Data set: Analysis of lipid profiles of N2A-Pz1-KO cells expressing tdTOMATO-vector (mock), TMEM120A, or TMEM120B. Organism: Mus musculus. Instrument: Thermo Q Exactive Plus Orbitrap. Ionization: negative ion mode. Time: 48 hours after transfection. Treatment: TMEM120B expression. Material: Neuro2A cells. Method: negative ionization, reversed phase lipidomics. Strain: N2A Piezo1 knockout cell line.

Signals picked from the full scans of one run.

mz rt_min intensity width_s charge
288.223 10.49 7.0e4 9 -
463.328 10.50 3.2e5 13 1
463.306 10.50 1.1e5 11 1
403.306 10.50 1.0e5 10 -
691.401 10.50 9.6e4 9 -
618.378 10.50 6.6e4 10 1
291.215 10.50 4.3e4 10 -
289.219 10.51 2.6e5 10 -
260.045 10.51 1.3e5 73 -
473.211 10.51 9.5e4 9 1
334.229 10.51 6.5e4 10 -
298.247 10.51 5.6e4 9 -
361.257 10.52 4.8e4 11 -
846.271 10.52 4.2e4 10 -
406.245 10.53 8.7e4 11 -
439.283 10.53 4.4e4 16 -
523.385 10.53 1.3e5 11 1
229.206 10.54 5.3e4 9 -
403.264 10.54 4.4e4 10 -
290.222 10.55 5.5e4 9 -
383.242 10.56 2.6e5 11 -
359.220 10.56 2.4e5 11 1
435.258 10.56 1.0e5 10 -
373.205 10.56 6.0e4 11 -
591.303 10.56 4.1e4 19 -
671.334 10.57 9.1e4 14 -
339.235 10.57 8.6e4 11 -
1013.661 10.57 5.5e4 10 1
434.261 10.57 5.0e4 11 -
466.302 10.57 4.4e4 11 -
1035.642 10.57 4.1e4 3 -
407.242 10.58 1.5e5 10 -
382.245 10.58 1.2e5 11 -
383.220 10.58 9.1e4 12 1
365.246 10.58 6.8e4 12 1
780.505 10.60 2.1e5 15 1
279.224 10.60 9.4e4 13 -
441.223 10.60 8.1e4 11 -
384.245 10.60 5.1e4 11 -
265.217 10.61 8.9e4 11 -
